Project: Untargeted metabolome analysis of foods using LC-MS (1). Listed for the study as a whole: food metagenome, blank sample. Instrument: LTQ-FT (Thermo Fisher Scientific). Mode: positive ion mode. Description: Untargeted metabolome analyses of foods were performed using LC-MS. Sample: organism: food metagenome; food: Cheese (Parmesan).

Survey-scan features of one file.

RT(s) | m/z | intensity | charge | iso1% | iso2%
5561 | 299.222 | 1.1e5 | - | - | -
5561 | 679.499 | 2.4e4 | - | - | -
5565 | 546.356 | 2.7e4 | - | - | -
5565 | 718.531 | 2.7e4 | 1 | 41 | -
5565 | 873.467 | 1.9e4 | 2 | 98 | -
5570 | 837.559 | 1.6e5 | 1 | 48 | 15
5570 | 868.601 | 8.4e4 | 1 | 49 | -
5570 | 419.283 | 3.1e4 | 2 | 49 | -
5574 | 859.540 | 1.6e5 | 1 | 47 | 15
5574 | 875.516 | 5.4e4 | 1 | 57 | 23
5578 | 400.342 | 7.5e4 | 1 | 22 | -
5578 | 940.667 | 1.7e4 | 1 | 63 | -
5583 | 317.232 | 2.6e4 | - | - | -
5586 | 873.680 | 2.2e4 | 1 | 75 | -
5591 | 815.514 | 1.9e5 | 1 | 44 | 13
5591 | 468.309 | 7.5e4 | 1 | 24 | -
5591 | 831.488 | 6.9e4 | 1 | 44 | 20
5595 | 681.497 | 2.2e4 | - | - | -
5595 | 411.347 | 2.0e4 | - | - | -
5595 | 940.677 | 1.7e4 | - | - | -
5599 | 824.575 | 1.3e5 | 1 | 45 | 13
5599 | 924.630 | 2.2e4 | 1 | 87 | -
5599 | 677.019 | 1.5e4 | - | - | -
5599 | 693.509 | 1.5e4 | - | - | -
5603 | 793.532 | 3.1e5 | 1 | 48 | 17
5603 | 612.643 | 1.9e4 | - | - | -
5603 | 508.338 | 1.6e4 | - | - | -
5606 | 787.463 | 5.2e4 | - | - | -
5606 | 355.285 | 1.9e4 | - | - | -
5606 | 771.627 | 1.8e4 | - | - | -
5610 | 538.519 | 1.8e5 | 1 | 39 | 8
5610 | 780.548 | 1.7e5 | 1 | 47 | 12
5610 | 944.707 | 1.3e5 | - | - | -
5610 | 964.690 | 5.3e4 | - | - | -
5610 | 880.604 | 3.9e4 | - | - | -
5610 | 742.624 | 2.8e4 | - | - | -
5610 | 630.484 | 2.7e4 | - | - | -
5610 | 271.227 | 2.2e4 | - | - | -
5610 | 520.509 | 2.2e4 | - | - | -
5610 | 819.554 | 2.2e4 | 1 | 55 | -
5610 | 644.490 | 1.6e4 | - | - | -
5610 | 959.676 | 1.5e4 | - | - | -
5614 | 749.506 | 5.5e5 | 1 | 44 | 11
5614 | 771.488 | 1.8e5 | 1 | 42 | 11
5614 | 440.382 | 4.1e4 | - | - | -
5614 | 279.159 | 2.2e4 | - | - | -
5618 | 836.567 | 3.1e4 | - | - | -
5618 | 726.461 | 1.9e4 | - | - | -
5618 | 617.516 | 1.7e4 | - | - | -
5622 | 945.711 | 7.7e4 | 1 | 35 | -
5622 | 836.577 | 3.5e4 | - | - | -
5622 | 775.537 | 2.8e4 | 1 | 45 | -
5622 | 517.714 | 1.8e4 | - | - | -
5626 | 705.479 | 4.0e5 | 1 | 41 | 10
5626 | 299.222 | 2.9e5 | 1 | 20 | -
5626 | 736.522 | 1.8e5 | 1 | 44 | 11
5626 | 964.709 | 6.3e4 | - | - | -
5626 | 788.461 | 2.3e4 | - | - | -
5630 | 591.498 | 2.2e4 | - | - | -
5635 | 727.461 | 2.3e5 | 1 | 41 | 10
5635 | 743.435 | 6.6e4 | 1 | 50 | 27
5635 | 843.093 | 2.0e4 | - | - | -
5635 | 722.379 | 1.7e4 | - | - | -
5635 | 689.480 | 1.6e4 | - | - | -
5639 | 611.507 | 1.8e5 | 1 | 48 | 15
5643 | 561.192 | 1.6e4 | - | - | -
5646 | 711.595 | 2.0e4 | - | - | -
5646 | 708.517 | 1.7e4 | - | - | -
5650 | 683.435 | 2.1e5 | 1 | 43 | 14
5650 | 542.428 | 2.3e4 | - | - | -
5654 | 661.453 | 2.8e5 | 1 | 39 | -
5654 | 692.495 | 1.6e5 | 1 | 42 | -
5654 | 699.409 | 6.5e4 | 1 | 41 | 19
5654 | 792.542 | 1.9e4 | - | - | -
5661 | 259.227 | 3.5e5 | 1 | 16 | -
5661 | 241.216 | 2.4e5 | 1 | 16 | -
5661 | 299.259 | 4.8e4 | - | - | -
5661 | 990.712 | 2.7e4 | - | - | -
5669 | 617.426 | 2.1e5 | 1 | 36 | -
5669 | 648.469 | 1.2e5 | 1 | 33 | 8
5669 | 748.525 | 3.4e4 | - | - | -
5669 | 374.269 | 1.5e4 | - | - | -
5674 | 639.408 | 1.7e5 | 1 | 36 | 8
5674 | 655.382 | 5.0e4 | 1 | 34 | -
5674 | 498.401 | 2.0e4 | - | - | -
5674 | 612.644 | 1.6e4 | - | - | -
5678 | 969.650 | 1.7e4 | - | - | -
5682 | 1000.686 | 1.7e4 | 1 | 69 | -
5682 | 1157.925 | 1.6e4 | - | - | -
5689 | 573.400 | 1.6e5 | 1 | 33 | 9
5689 | 604.440 | 9.4e4 | 1 | 32 | -
5693 | 595.382 | 1.1e5 | 1 | 38 | 8
5693 | 448.342 | 7.7e4 | 1 | 27 | -
5693 | 611.355 | 3.3e4 | 1 | 40 | -
5693 | 704.490 | 2.1e4 | - | - | -
5697 | 727.472 | 2.5e4 | - | - | -
5697 | 639.529 | 2.2e4 | 1 | 43 | -
5701 | 227.200 | 4.3e4 | - | - | -
5701 | 956.651 | 2.9e4 | 1 | 62 | -
5704 | 268.227 | 2.3e4 | - | - | -
5704 | 445.399 | 2.0e4 | - | - | -
5704 | 778.505 | 2.0e4 | - | - | -
5707 | 964.700 | 7.2e4 | - | - | -
5707 | 991.834 | 2.3e4 | - | - | -
5710 | 546.400 | 5.1e5 | 1 | 32 | 7
5710 | 560.416 | 8.3e4 | 1 | 39 | -
5710 | 940.670 | 3.8e4 | - | - | -
5710 | 1147.877 | 1.9e4 | - | - | -
5713 | 414.358 | 1.8e5 | 1 | 27 | -
5713 | 529.374 | 1.1e5 | 1 | 29 | -
5713 | 551.356 | 8.6e4 | 1 | 33 | -
5713 | 436.339 | 5.7e4 | 1 | 24 | -
5713 | 417.320 | 3.2e4 | 1 | 30 | -
5713 | 396.347 | 2.6e4 | - | - | -
5713 | 545.452 | 2.5e4 | - | - | -
5713 | 644.562 | 2.2e4 | - | - | -
5713 | 768.593 | 1.9e4 | - | - | -
5717 | 439.304 | 2.3e4 | - | - | -
5717 | 1126.953 | 2.2e4 | 1 | 86 | -
5717 | 567.328 | 1.9e4 | - | - | -
5717 | 675.747 | 1.8e4 | - | - | -
5719 | 1131.900 | 2.2e5 | 1 | 73 | -
5719 | 655.456 | 5.0e4 | 1 | 37 | 42
5719 | 670.484 | 3.5e4 | 1 | 38 | -
5719 | 824.561 | 2.8e4 | - | - | -
5719 | 750.200 | 2.7e4 | - | - | -
5719 | 560.319 | 2.5e4 | - | - | -
5719 | 959.671 | 2.3e4 | - | - | -
5719 | 677.015 | 2.1e4 | - | - | -
5719 | 520.340 | 2.1e4 | - | - | -
5722 | 672.515 | 1.1e5 | 1 | 36 | 34
5722 | 712.568 | 6.6e4 | 1 | 47 | -
5722 | 720.538 | 6.5e4 | - | - | -
5722 | 600.515 | 3.8e4 | - | - | -
5722 | 614.737 | 3.3e4 | - | - | -
5722 | 627.539 | 3.3e4 | - | - | -
5722 | 906.685 | 2.8e4 | - | - | -
5722 | 778.512 | 2.8e4 | - | - | -
5722 | 516.972 | 2.7e4 | - | - | -
5722 | 630.493 | 2.6e4 | - | - | -
5722 | 962.241 | 2.6e4 | - | - | -
5722 | 517.715 | 2.6e4 | - | - | -
5722 | 658.502 | 2.1e4 | - | - | -
5722 | 774.600 | 2.0e4 | - | - | -
5722 | 615.793 | 1.9e4 | - | - | -
5722 | 345.282 | 1.9e4 | - | - | -
5722 | 641.526 | 1.5e4 | - | - | -
5725 | 577.444 | 5.5e5 | 1 | 36 | 9
5725 | 686.554 | 4.5e5 | 1 | 44 | 13
5725 | 601.540 | 4.1e5 | 1 | 38 | 9
5725 | 855.729 | 3.6e5 | 1 | 59 | 18
5725 | 586.505 | 1.4e5 | - | - | -
5725 | 265.252 | 1.3e5 | 1 | 20 | -
5725 | 603.461 | 8.6e4 | 1 | 29 | -
5725 | 964.685 | 8.0e4 | - | - | -
5725 | 613.561 | 6.9e4 | 1 | 52 | -
5725 | 881.743 | 6.0e4 | 1 | 57 | -
5725 | 595.547 | 6.0e4 | 1 | 36 | -
5725 | 516.390 | 5.5e4 | 1 | 36 | -
5725 | 644.498 | 5.1e4 | - | - | -
5725 | 877.709 | 4.7e4 | - | - | -
5725 | 1124.109 | 2.9e4 | - | - | -
5725 | 748.629 | 2.5e4 | - | - | -
5725 | 561.194 | 2.4e4 | - | - | -
5725 | 967.418 | 2.4e4 | - | - | -
5725 | 344.280 | 2.3e4 | - | - | -
5725 | 1127.636 | 2.1e4 | - | - | -
5725 | 563.830 | 2.0e4 | - | - | -
5725 | 412.304 | 2.0e4 | - | - | -
5725 | 630.486 | 1.8e4 | - | - | -
5725 | 1122.362 | 1.7e4 | - | - | -
5725 | 727.530 | 1.7e4 | - | - | -
5728 | 502.374 | 2.2e5 | 1 | 30 | 8
5728 | 593.417 | 1.4e5 | 1 | 40 | -
5728 | 609.528 | 6.3e4 | - | - | -
5728 | 954.710 | 3.9e4 | - | - | -
5728 | 912.630 | 3.3e4 | 1 | 90 | -
5728 | 660.513 | 2.7e4 | - | - | -
5728 | 283.282 | 2.1e4 | - | - | -
5728 | 677.021 | 1.9e4 | - | - | -
5728 | 771.629 | 1.8e4 | - | - | -
5731 | 485.347 | 7.2e4 | 1 | 32 | -
5731 | 1133.909 | 6.4e4 | - | - | -
5731 | 507.329 | 6.1e4 | 1 | 35 | -
5731 | 940.660 | 3.8e4 | - | - | -
5731 | 721.544 | 3.2e4 | - | - | -
5731 | 619.431 | 2.9e4 | - | - | -
5731 | 439.247 | 2.5e4 | - | - | -
5731 | 624.525 | 2.0e4 | - | - | -
5734 | 1157.918 | 5.1e4 | 1 | 74 | 32
5734 | 654.455 | 5.1e4 | - | - | -
5734 | 843.099 | 2.8e4 | - | - | -
5734 | 645.507 | 2.3e4 | - | - | -
5736 | 953.709 | 5.9e4 | - | - | -
5736 | 966.686 | 2.0e4 | 1 | 71 | -
5736 | 781.535 | 1.6e4 | - | - | -
5739 | 868.599 | 4.5e4 | 1 | 61 | -
5739 | 441.321 | 3.6e4 | - | - | -
5739 | 463.303 | 3.1e4 | - | - | -
5739 | 466.329 | 2.8e4 | - | - | -
5739 | 771.621 | 1.9e4 | - | - | -
5742 | 297.242 | 2.7e4 | - | - | -
5742 | 723.580 | 2.2e4 | - | - | -
5746 | 587.508 | 5.9e4 | - | - | -
5746 | 472.364 | 3.5e4 | 1 | 23 | -
5746 | 572.412 | 2.1e4 | - | - | -
5746 | 952.709 | 1.9e4 | - | - | -
5746 | 1126.957 | 1.5e4 | - | - | -
5749 | 458.348 | 9.1e4 | - | - | -
5749 | 644.567 | 2.2e4 | - | - | -
5753 | 414.322 | 2.7e4 | 1 | 38 | -
5753 | 969.655 | 1.9e4 | - | - | -
5757 | 359.261 | 2.2e4 | - | - | -
5757 | 623.555 | 2.0e4 | - | - | -
5757 | 737.595 | 2.0e4 | - | - | -
5760 | 411.347 | 1.6e4 | - | - | -
5763 | 824.574 | 5.9e4 | 1 | 44 | 19
5763 | 419.278 | 2.0e4 | - | - | -
5771 | 1040.627 | 2.1e4 | 1 | 72 | -
5778 | 956.646 | 2.5e4 | 1 | 52 | -
5782 | 781.548 | 3.6e4 | - | - | -
5786 | 964.695 | 8.2e4 | - | - | -
5786 | 281.247 | 3.5e4 | 1 | 18 | -
5786 | 843.096 | 2.6e4 | - | - | -
5786 | 612.642 | 1.9e4 | - | - | -
5786 | 516.970 | 1.8e4 | - | - | -
5789 | 268.227 | 4.0e5 | 1 | 19 | -
5789 | 437.288 | 1.7e4 | - | - | -
5789 | 562.070 | 1.6e4 | - | - | -
5792 | 453.394 | 1.3e5 | 1 | 28 | -
5792 | 209.190 | 8.7e4 | 1 | 15 | -
5792 | 996.601 | 4.7e4 | 1 | 74 | -
5792 | 562.950 | 2.1e4 | - | - | -
5795 | 736.522 | 7.6e4 | - | - | -
5795 | 397.293 | 2.1e4 | - | - | -
5795 | 674.498 | 1.6e4 | - | - | -
5798 | 950.715 | 1.0e5 | 1 | 57 | -
5798 | 952.589 | 7.9e4 | 1 | 66 | -
5798 | 965.697 | 5.2e4 | - | - | -
5798 | 990.709 | 4.5e4 | 1 | 60 | -
5798 | 737.536 | 3.4e4 | - | - | -
5798 | 432.332 | 3.0e4 | 1 | 26 | -
5798 | 613.817 | 2.2e4 | - | - | -
5804 | 371.279 | 2.2e4 | - | - | -
5812 | 403.233 | 1.7e5 | 1 | 21 | -
5812 | 425.215 | 5.5e4 | 1 | 20 | -
5812 | 534.327 | 2.8e4 | - | - | -
5815 | 299.258 | 2.2e5 | 1 | 19 | -
5815 | 692.493 | 7.2e4 | - | - | -
5815 | 681.498 | 4.1e4 | - | - | -
5815 | 487.301 | 2.4e4 | - | - | -
5815 | 434.275 | 1.8e4 | - | - | -
5818 | 908.554 | 8.9e4 | 1 | 57 | -
5818 | 285.242 | 1.6e4 | - | - | -
5821 | 597.528 | 1.8e4 | - | - | -
5824 | 778.516 | 1.9e4 | 1 | 42 | -
5827 | 327.269 | 8.6e4 | - | - | -
5827 | 843.092 | 1.8e4 | - | - | -
5827 | 709.520 | 1.7e4 | - | - | -
5834 | 648.469 | 4.4e4 | - | - | -
5834 | 969.658 | 1.7e4 | - | - | -
5839 | 864.528 | 7.5e4 | 1 | 54 | 18
5846 | 443.337 | 1.9e4 | - | - | -
5846 | 733.503 | 1.8e4 | 1 | 56 | -
5846 | 803.468 | 1.6e4 | - | - | -
5849 | 820.502 | 7.2e4 | 1 | 54 | 15
5849 | 875.697 | 6.0e4 | 1 | 59 | -
5849 | 355.285 | 2.7e4 | - | - | -
5851 | 299.222 | 2.5e4 | - | - | -
5851 | 1049.782 | 1.6e4 | - | - | -
5854 | 604.439 | 3.0e4 | 1 | 30 | -
5857 | 452.519 | 2.9e4 | 1 | 31 | -
5860 | 520.270 | 1.2e5 | 1 | 36 | 8
5860 | 506.255 | 1.1e5 | 1 | 34 | -
5860 | 489.228 | 9.8e4 | 1 | 32 | -
5860 | 573.296 | 5.3e4 | 1 | 36 | -
5860 | 620.322 | 4.7e4 | 1 | 39 | -
5860 | 604.292 | 3.0e4 | 1 | 36 | -
5860 | 559.281 | 1.8e4 | - | - | -
5860 | 534.286 | 1.6e4 | - | - | -
5865 | 606.307 | 2.1e4 | - | - | -
5865 | 511.210 | 2.0e4 | - | - | -
5870 | 776.477 | 5.8e4 | 1 | 51 | -
5870 | 732.544 | 4.0e4 | - | - | -
5876 | 737.596 | 3.3e4 | - | - | -
5878 | 560.416 | 2.2e4 | 1 | 40 | -
5885 | 439.379 | 1.7e5 | 1 | 31 | -
5885 | 228.232 | 2.4e4 | - | - | -
5885 | 689.522 | 2.1e4 | - | - | -
5889 | 732.450 | 4.0e4 | - | - | -
5889 | 688.508 | 3.8e4 | - | - | -
5894 | 644.556 | 3.1e4 | 1 | 42 | -
5898 | 328.285 | 5.1e4 | - | - | -
5898 | 688.421 | 2.4e4 | 1 | 46 | -
5905 | 438.299 | 1.9e4 | - | - | -
5907 | 644.501 | 5.3e4 | - | - | -
5907 | 445.120 | 3.5e4 | 1 | 45 | -
5907 | 463.132 | 1.6e4 | - | - | -
5918 | 255.232 | 2.2e4 | - | - | -
5918 | 273.242 | 2.0e4 | - | - | -
5922 | 604.440 | 1.7e4 | - | - | -
5926 | 749.578 | 1.7e4 | - | - | -
5929 | 253.216 | 5.1e4 | - | - | -
5933 | 472.365 | 1.8e4 | - | - | -
5933 | 423.311 | 1.8e4 | - | - | -
5933 | 572.411 | 1.8e4 | - | - | -
5933 | 1240.891 | 1.7e4 | - | - | -
5936 | 458.349 | 3.3e4 | - | - | -
5939 | 463.303 | 2.4e4 | 1 | 31 | -
5942 | 1239.903 | 2.0e4 | 1 | 85 | 40
5946 | 303.232 | 1.2e5 | 1 | 20 | -
5946 | 556.442 | 3.8e4 | 1 | 33 | -
5946 | 1050.789 | 2.1e4 | - | - | -
5951 | 964.684 | 3.1e4 | - | - | -
5955 | 649.504 | 1.6e4 | - | - | -
5958 | 241.216 | 2.1e4 | - | - | -
5962 | 942.675 | 2.2e4 | - | - | -
5962 | 613.525 | 1.8e4 | - | - | -
5964 | 687.635 | 2.8e4 | - | - | -
5968 | 512.416 | 3.9e4 | 1 | 30 | -
5971 | 314.269 | 2.0e4 | - | - | -
5971 | 358.278 | 1.9e4 | - | - | -
5975 | 327.254 | 1.2e5 | - | - | -
5975 | 686.626 | 7.1e4 | - | - | -
5979 | 667.555 | 1.7e4 | - | - | -
5984 | 964.847 | 1.5e4 | - | - | -
5987 | 468.390 | 2.4e4 | - | - | -
5995 | 651.531 | 3.4e4 | 1 | 41 | -
5995 | 604.464 | 2.4e4 | - | - | -
5999 | 376.285 | 5.8e4 | - | - | -
5999 | 688.557 | 4.4e4 | - | - | -
5999 | 619.434 | 2.0e4 | - | - | -
5999 | 911.803 | 1.8e4 | - | - | -
5999 | 720.522 | 1.8e4 | - | - | -
6003 | 625.517 | 1.0e5 | 1 | 43 | 18
6003 | 937.869 | 3.6e4 | 1 | 80 | -
6003 | 1158.922 | 3.0e4 | - | - | -
6003 | 644.479 | 1.9e4 | - | - | -
6003 | 579.456 | 1.8e4 | - | - | -
6007 | 639.538 | 3.6e5 | 1 | 51 | 17
6007 | 598.505 | 3.5e5 | - | - | -
6007 | 712.565 | 1.1e5 | - | - | -
6007 | 951.829 | 5.5e4 | - | - | -
6007 | 612.521 | 4.7e4 | - | - | -
6007 | 1231.981 | 4.0e4 | - | - | -
6007 | 424.364 | 3.3e4 | - | - | -
6007 | 718.508 | 2.4e4 | - | - | -
6007 | 1126.947 | 2.0e4 | 1 | 81 | -
6007 | 555.468 | 1.8e4 | - | - | -
6007 | 438.382 | 1.8e4 | - | - | -
6007 | 561.489 | 1.7e4 | - | - | -
6007 | 482.409 | 1.7e4 | - | - | -
6011 | 301.274 | 1.9e5 | 1 | 21 | -
6011 | 780.534 | 1.1e5 | 1 | 44 | -
6011 | 685.438 | 1.1e5 | 1 | 42 | -
6011 | 283.263 | 1.0e5 | 1 | 17 | -
6011 | 750.202 | 3.7e4 | - | - | -
6011 | 277.216 | 3.5e4 | - | - | -
6011 | 666.598 | 3.2e4 | - | - | -
6011 | 595.547 | 2.8e4 | - | - | -
6011 | 742.571 | 2.5e4 | - | - | -
6011 | 1124.106 | 2.5e4 | - | - | -
6011 | 1239.898 | 2.3e4 | - | - | -
6011 | 628.512 | 1.7e4 | - | - | -
6011 | 647.484 | 1.7e4 | - | - | -
6016 | 694.499 | 7.2e5 | 1 | 51 | -
6016 | 970.723 | 2.4e5 | 1 | 66 | 22
6016 | 794.548 | 1.9e5 | 1 | 59 | -
6016 | 779.525 | 5.8e4 | - | - | -
6016 | 967.413 | 2.8e4 | - | - | -
6016 | 864.527 | 2.5e4 | - | - | -
6019 | 241.216 | 1.4e5 | - | - | -
6019 | 1049.787 | 9.7e4 | 1 | 58 | -
6019 | 709.521 | 8.9e4 | - | - | -
6019 | 949.729 | 5.5e4 | - | - | -
6019 | 546.358 | 4.2e4 | - | - | -
6019 | 1033.755 | 2.7e4 | - | - | -
6019 | 990.702 | 1.6e4 | - | - | -
6024 | 686.600 | 3.9e5 | 1 | 38 | -
6024 | 940.674 | 2.9e5 | 1 | 55 | 19
6024 | 901.683 | 6.3e4 | - | - | -
6024 | 1035.774 | 4.2e4 | 1 | 56 | -
6024 | 843.092 | 4.0e4 | - | - | -
6024 | 570.459 | 3.2e4 | - | - | -
6024 | 959.671 | 3.0e4 | - | - | -
6024 | 908.547 | 2.0e4 | - | - | -
6027 | 750.532 | 9.6e4 | - | - | -
6027 | 526.433 | 2.8e4 | - | - | -
6027 | 1199.064 | 2.2e4 | - | - | -
6027 | 992.703 | 2.1e4 | - | - | -
6027 | 592.502 | 2.0e4 | - | - | -
6027 | 824.669 | 1.7e4 | - | - | -
6029 | 921.700 | 2.0e5 | 1 | 20 | -
6029 | 764.544 | 1.4e5 | 1 | 60 | -
6029 | 712.616 | 1.1e5 | 1 | 40 | -
6029 | 1051.782 | 2.3e4 | - | - | -
6029 | 1240.890 | 1.9e4 | - | - | -
6029 | 918.436 | 1.9e4 | - | - | -
6029 | 716.549 | 1.9e4 | - | - | -
6032 | 680.485 | 3.5e5 | - | - | -
